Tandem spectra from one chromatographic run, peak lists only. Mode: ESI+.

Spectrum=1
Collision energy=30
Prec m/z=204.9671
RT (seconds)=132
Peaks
149.0231 ... 100, 114.9720 ... 21, 73.5916 ... 17, 101.6602 ... 17, 119.8235 ... 15, 46.8852 ... 15, 82.8423 ... 15
END

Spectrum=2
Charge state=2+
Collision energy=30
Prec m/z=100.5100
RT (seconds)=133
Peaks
79.0180 ... 100, 59.0606 ... 55, 70.0129 ... 32, 83.0133 ... 19, 55.0546 ... 17, 55.0179 ... 17, 88.0235 ... 16, 97.0093 ... 16, 56.9651 ... 16, 108.5397 ... 14,
51.8859 ... 12
END

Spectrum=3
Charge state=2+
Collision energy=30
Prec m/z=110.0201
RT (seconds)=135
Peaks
87.0041 ... 100, 77.9988 ... 47, 89.5068 ... 25, 98.5121 ... 24, 113.9638 ... 23, 131.9744 ... 17, 88.0043 ... 14, 110.0202 ... 8, 99.5123 ... 7, 87.5053 ... 5,
154.9904 ... 4
END

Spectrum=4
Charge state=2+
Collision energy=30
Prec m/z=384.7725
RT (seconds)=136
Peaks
334.7299 ... 100, 335.2304 ... 81, 178.5775 ... 71, 182.4310 ... 66, 550.3597 ... 65, 369.6628 ... 65, 98.4722 ... 61, 89.7196 ... 60, 187.5387 ... 60, 86.3638 ... 57
END

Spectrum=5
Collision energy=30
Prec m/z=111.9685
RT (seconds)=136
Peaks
88.0043 ... 100, 89.0020 ... 47, 97.0096 ... 29, 42.0339 ... 21, 98.0073 ... 13, 78.9989 ... 10, 70.9419 ... 5, 79.9967 ... 5
END

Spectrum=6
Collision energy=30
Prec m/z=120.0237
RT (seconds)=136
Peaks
120.0240 ... 100, 89.9830 ... 33, 97.0361 ... 27, 78.9966 ... 22
END

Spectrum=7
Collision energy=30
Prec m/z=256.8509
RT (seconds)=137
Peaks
202.1081 ... 100, 197.1980 ... 97, 57.0700 ... 92
END

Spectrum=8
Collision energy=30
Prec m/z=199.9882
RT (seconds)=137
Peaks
154.0421 ... 100, 114.9715 ... 9, 74.0966 ... 6, 155.0454 ... 5
END

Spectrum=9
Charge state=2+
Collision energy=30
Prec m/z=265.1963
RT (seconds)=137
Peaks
102.0917 ... 100, 346.2218 ... 41, 123.1171 ... 30, 62.0600 ... 29, 81.0701 ... 29, 90.6472 ... 24, 83.6330 ... 22, 119.1085 ... 22, 183.2861 ... 21, 89.8025 ... 20
END

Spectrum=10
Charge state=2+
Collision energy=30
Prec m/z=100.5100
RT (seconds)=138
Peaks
59.0605 ... 100, 79.0179 ... 70, 70.0126 ... 43, 55.0545 ... 27, 168.6786 ... 21, 168.1427 ... 20, 63.1436 ... 20, 88.0230 ... 20, 130.2663 ... 20, 83.0491 ... 19,
51.5843 ... 18, 105.7561 ... 18
END

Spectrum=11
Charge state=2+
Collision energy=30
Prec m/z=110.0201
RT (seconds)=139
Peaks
87.0041 ... 100, 77.9988 ... 46, 89.5068 ... 25, 98.5121 ... 25, 113.9638 ... 23, 131.9743 ... 16, 88.0043 ... 14, 110.0202 ... 8, 99.5123 ... 7, 87.5053 ... 5,
154.9904 ... 4
END

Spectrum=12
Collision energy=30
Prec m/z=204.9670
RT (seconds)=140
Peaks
149.0234 ... 100, 114.9718 ... 29, 68.0622 ... 21, 189.9735 ... 20
END

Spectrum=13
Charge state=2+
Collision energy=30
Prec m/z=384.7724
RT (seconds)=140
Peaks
334.7278 ... 100, 284.6845 ... 79, 384.7740 ... 54, 458.8583 ... 44, 249.8501 ... 42, 276.3904 ... 42, 212.9674 ... 41, 86.5963 ... 37
END

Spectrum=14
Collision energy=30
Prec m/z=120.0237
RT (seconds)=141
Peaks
120.0238 ... 100, 73.0842 ... 36, 91.0542 ... 28, 108.1314 ... 18
END

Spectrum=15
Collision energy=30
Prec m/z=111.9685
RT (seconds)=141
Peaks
88.0043 ... 100, 89.0020 ... 52, 97.0096 ... 31, 42.0339 ... 19, 98.0074 ... 13, 78.9989 ... 7, 90.0007 ... 4, 70.9419 ... 4
END

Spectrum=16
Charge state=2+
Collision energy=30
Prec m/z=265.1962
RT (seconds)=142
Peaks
102.0914 ... 100, 346.2242 ... 35, 62.0603 ... 27, 347.4045 ... 23, 347.7829 ... 23, 286.8807 ... 22, 96.7519 ... 22, 145.4957 ... 21, 273.6914 ... 21
END

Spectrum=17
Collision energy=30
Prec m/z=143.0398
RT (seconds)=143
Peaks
120.0238 ... 100, 113.9640 ... 35, 102.0134 ... 11, 98.0604 ... 10, 118.9671 ... 9, 97.9685 ... 7, 125.0243 ... 7, 131.9740 ... 6, 97.0079 ... 6, 56.9424 ... 5,
78.9972 ... 5, 117.9796 ... 4
END

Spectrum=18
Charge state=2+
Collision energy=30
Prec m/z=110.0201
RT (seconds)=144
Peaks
87.0041 ... 100, 77.9988 ... 45, 98.5121 ... 25, 89.5068 ... 24, 113.9638 ... 23, 131.9744 ... 16, 88.0043 ... 14, 99.5123 ... 8, 110.0202 ... 7, 87.5054 ... 5
END

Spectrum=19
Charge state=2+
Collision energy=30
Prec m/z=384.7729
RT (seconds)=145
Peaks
334.7302 ... 100, 102.0919 ... 72, 384.7741 ... 62, 335.2327 ... 52, 294.4391 ... 47, 159.0263 ... 44, 82.3583 ... 39
END

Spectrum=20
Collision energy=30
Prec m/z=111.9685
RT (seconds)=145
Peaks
88.0044 ... 100, 89.0021 ... 49, 97.0097 ... 34, 42.0340 ... 19, 98.0073 ... 15, 78.9989 ... 6, 70.9421 ... 5
END

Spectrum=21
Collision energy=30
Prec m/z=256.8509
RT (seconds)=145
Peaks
123.1180 ... 100, 202.1075 ... 89, 143.0946 ... 81, 110.8937 ... 53, 57.0701 ... 48
END

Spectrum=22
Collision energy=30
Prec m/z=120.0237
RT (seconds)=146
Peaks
120.0241 ... 100, 108.9069 ... 30, 73.0843 ... 29, 108.0642 ... 24, 94.9592 ... 23
END

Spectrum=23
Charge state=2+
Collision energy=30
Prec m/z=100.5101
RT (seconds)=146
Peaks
79.0180 ... 100, 59.0605 ... 74, 88.0047 ... 27, 70.0128 ... 24, 55.0541 ... 19, 88.0233 ... 19, 56.9650 ... 18, 193.8410 ... 18, 50.0897 ... 18, 50.9192 ... 17,
45.7332 ... 17
END

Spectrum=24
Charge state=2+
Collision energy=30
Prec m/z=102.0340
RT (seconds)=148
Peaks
79.0180 ... 100, 70.0127 ... 34, 56.9649 ... 26, 88.0232 ... 24, 67.5100 ... 17, 58.5047 ... 9, 90.5261 ... 7
END

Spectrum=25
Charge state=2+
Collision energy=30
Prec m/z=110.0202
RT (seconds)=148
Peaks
87.0041 ... 100, 77.9988 ... 47, 98.5121 ... 26, 89.5068 ... 25, 113.9638 ... 23, 131.9744 ... 16, 88.0043 ... 14, 110.0202 ... 8, 99.5123 ... 8, 87.5053 ... 6,
154.9905 ... 4
END

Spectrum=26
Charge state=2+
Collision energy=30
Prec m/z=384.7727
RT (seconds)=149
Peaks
102.0918 ... 100, 334.7280 ... 49, 384.7743 ... 44, 234.1797 ... 38, 123.1173 ... 36, 284.6854 ... 33, 335.2287 ... 32, 491.6890 ... 30, 585.3730 ... 30, 681.7950 ... 24,
84.3501 ... 24, 89.4834 ... 23, 107.4799 ... 22
END

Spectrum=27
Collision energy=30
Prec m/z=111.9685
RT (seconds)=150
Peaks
88.0043 ... 100, 89.0020 ... 47, 97.0097 ... 28, 42.0339 ... 17, 98.0073 ... 16, 78.9991 ... 7
END

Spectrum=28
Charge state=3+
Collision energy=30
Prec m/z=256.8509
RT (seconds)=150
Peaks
123.1173 ... 100, 102.0918 ... 85, 202.1089 ... 59, 302.1975 ... 53, 143.0944 ... 47, 193.1421 ... 40, 141.7308 ... 37, 85.0649 ... 36, 290.5593 ... 36
END

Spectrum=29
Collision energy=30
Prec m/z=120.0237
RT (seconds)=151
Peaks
119.0901 ... 100, 120.0236 ... 73, 120.0810 ... 17, 120.0920 ... 16
END

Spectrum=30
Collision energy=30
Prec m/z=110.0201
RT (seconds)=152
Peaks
87.0041 ... 100, 77.9988 ... 46, 42.0340 ... 17, 88.0043 ... 14, 110.0202 ... 7
END

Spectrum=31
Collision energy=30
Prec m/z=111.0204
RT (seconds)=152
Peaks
87.0042 ... 100, 88.0043 ... 34, 77.9989 ... 34, 42.0340 ... 20, 97.0096 ... 11, 89.0020 ... 8, 96.0095 ... 5
END

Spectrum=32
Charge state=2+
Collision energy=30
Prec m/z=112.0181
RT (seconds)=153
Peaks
88.0043 ... 100, 89.0020 ... 61, 99.5123 ... 33, 97.0096 ... 31, 100.5100 ... 28, 88.5030 ... 20, 98.0073 ... 18, 115.9643 ... 12, 78.9989 ... 7, 133.9748 ... 7,
70.9419 ... 6, 117.9597 ... 6, 100.0116 ... 5, 138.9799 ... 5, 90.5072 ... 5, 90.0010 ... 5, 79.4981 ... 5, 135.9701 ... 4
END

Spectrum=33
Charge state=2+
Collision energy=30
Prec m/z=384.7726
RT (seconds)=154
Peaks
102.0916 ... 100, 334.7295 ... 56, 284.1873 ... 31, 123.1171 ... 29, 234.1780 ... 28, 585.3764 ... 28, 202.1086 ... 26, 384.7739 ... 23, 485.2851 ... 21, 445.2519 ... 21,
676.1699 ... 20, 105.1697 ... 20
END

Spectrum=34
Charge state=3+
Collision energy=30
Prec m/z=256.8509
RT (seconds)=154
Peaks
102.0915 ... 100, 202.1087 ... 83, 143.0952 ... 73, 123.1172 ... 73, 302.1959 ... 49, 85.0646 ... 46, 193.1387 ... 45, 81.0698 ... 37, 558.3517 ... 37, 402.2226 ... 35,
245.1502 ... 35, 684.7121 ... 34, 107.4062 ... 34, 630.4528 ... 32
END

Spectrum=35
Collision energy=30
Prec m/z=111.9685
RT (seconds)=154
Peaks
88.0043 ... 100, 89.0020 ... 46, 97.0096 ... 32, 42.0339 ... 19, 98.0073 ... 15, 78.9991 ... 7, 70.9420 ... 5
END

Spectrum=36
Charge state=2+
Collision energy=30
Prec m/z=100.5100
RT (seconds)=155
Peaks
79.0178 ... 100, 59.0605 ... 89, 88.0046 ... 17, 136.4997 ... 17, 170.6720 ... 16, 157.2136 ... 15, 108.9456 ... 15, 80.0156 ... 15, 58.5209 ... 14, 94.7854 ... 14
END

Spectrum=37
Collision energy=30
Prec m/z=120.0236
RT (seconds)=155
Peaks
120.0239 ... 100, 72.0273 ... 24, 97.0084 ... 24, 88.0351 ... 20
END

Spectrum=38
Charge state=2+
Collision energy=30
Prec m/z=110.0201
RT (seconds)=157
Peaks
87.0041 ... 100, 77.9988 ... 45, 98.5121 ... 25, 89.5068 ... 24, 113.9638 ... 23, 131.9743 ... 16, 88.0042 ... 13, 110.0201 ... 7, 99.5123 ... 7, 87.5053 ... 6,
154.9904 ... 4
END

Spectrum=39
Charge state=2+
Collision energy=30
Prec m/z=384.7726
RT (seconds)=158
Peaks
102.0913 ... 100, 334.7289 ... 60, 123.1172 ... 44, 485.2861 ... 34, 585.3759 ... 31, 384.7726 ... 29, 234.1780 ... 27, 234.6792 ... 20, 302.1949 ... 20, 284.1850 ... 20,
704.4666 ... 18, 133.3434 ... 17, 624.7006 ... 17, 133.4907 ... 16, 206.1878 ... 15, 178.8955 ... 15, 643.6764 ... 14
END

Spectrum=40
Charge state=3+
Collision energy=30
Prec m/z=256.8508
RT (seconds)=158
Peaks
102.0916 ... 100, 123.1173 ... 97, 193.1392 ... 94, 143.0936 ... 69, 202.1079 ... 65, 302.1969 ... 60, 81.0702 ... 33, 192.1712 ... 32, 607.3646 ... 31, 121.3566 ... 26,
179.6812 ... 25, 423.3524 ... 25, 234.0331 ... 25
END

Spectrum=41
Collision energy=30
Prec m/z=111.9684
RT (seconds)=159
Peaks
88.0043 ... 100, 89.0020 ... 47, 97.0096 ... 37, 42.0339 ... 19, 98.0073 ... 16, 78.9990 ... 9, 70.9421 ... 5
END

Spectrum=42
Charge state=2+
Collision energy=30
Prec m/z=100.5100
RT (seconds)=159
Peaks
79.0178 ... 100, 59.0606 ... 56, 115.6206 ... 17, 63.7716 ... 16, 47.4249 ... 16, 49.6345 ... 16, 182.4404 ... 15, 81.7499 ... 15
END

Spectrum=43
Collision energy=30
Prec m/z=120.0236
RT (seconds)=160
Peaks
120.0240 ... 100, 97.0075 ... 38, 94.0059 ... 32
END

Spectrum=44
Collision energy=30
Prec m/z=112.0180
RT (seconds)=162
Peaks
88.0043 ... 100, 89.0020 ... 62, 97.0096 ... 34, 98.0073 ... 20, 42.0339 ... 20, 78.9990 ... 10, 70.9419 ... 6, 90.0011 ... 4
END

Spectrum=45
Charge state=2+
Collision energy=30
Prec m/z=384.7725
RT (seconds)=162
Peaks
102.0915 ... 100, 234.1791 ... 28, 123.1172 ... 26, 334.7286 ... 22, 184.1689 ... 20, 585.3723 ... 20, 485.2878 ... 19, 202.1075 ... 14, 193.1404 ... 14, 384.7740 ... 13,
335.2275 ... 13, 285.1855 ... 13, 259.4723 ... 12, 178.7601 ... 10, 267.3398 ... 10, 284.1857 ... 10, 171.6910 ... 10, 178.4161 ... 9, 85.7695 ... 9
END

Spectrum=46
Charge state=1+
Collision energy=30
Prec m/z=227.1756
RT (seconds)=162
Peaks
114.0920 ... 100, 68.4554 ... 91, 115.7796 ... 83, 96.7566 ... 81, 74.4371 ... 75
END

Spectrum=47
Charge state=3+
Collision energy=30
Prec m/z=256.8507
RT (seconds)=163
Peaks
102.0916 ... 100, 193.1392 ... 78, 123.1172 ... 76, 302.1982 ... 73, 202.1081 ... 63, 143.0944 ... 55, 81.0703 ... 44, 345.2404 ... 31, 234.1788 ... 28, 126.9537 ... 18
END

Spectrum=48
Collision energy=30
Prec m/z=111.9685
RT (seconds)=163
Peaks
88.0043 ... 100, 89.0020 ... 46, 97.0096 ... 29, 42.0340 ... 16, 98.0072 ... 14, 78.9990 ... 7, 70.9420 ... 5
END

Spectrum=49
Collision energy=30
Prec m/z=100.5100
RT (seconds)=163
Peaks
59.0605 ... 100, 79.0182 ... 92, 88.0044 ... 29, 40.9332 ... 21
END

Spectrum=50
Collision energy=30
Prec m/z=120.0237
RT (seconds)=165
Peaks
120.0240 ... 100, 61.0872 ... 32
END

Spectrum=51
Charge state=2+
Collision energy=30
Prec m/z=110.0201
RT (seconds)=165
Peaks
87.0041 ... 100, 77.9988 ... 44, 98.5121 ... 24, 89.5068 ... 23, 113.9638 ... 23, 131.9744 ... 16, 88.0043 ... 13, 99.5123 ... 8, 110.0202 ... 7, 87.5054 ... 6,
154.9904 ... 4
END

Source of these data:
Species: Staphylococcus xylosus
MS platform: Thermo Orbitrap Exploris 120
Treatment: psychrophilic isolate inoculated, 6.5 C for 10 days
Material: sterilized milk culture
Method: positive ion mode
Strain: isolate E63
Group: psychrophile
This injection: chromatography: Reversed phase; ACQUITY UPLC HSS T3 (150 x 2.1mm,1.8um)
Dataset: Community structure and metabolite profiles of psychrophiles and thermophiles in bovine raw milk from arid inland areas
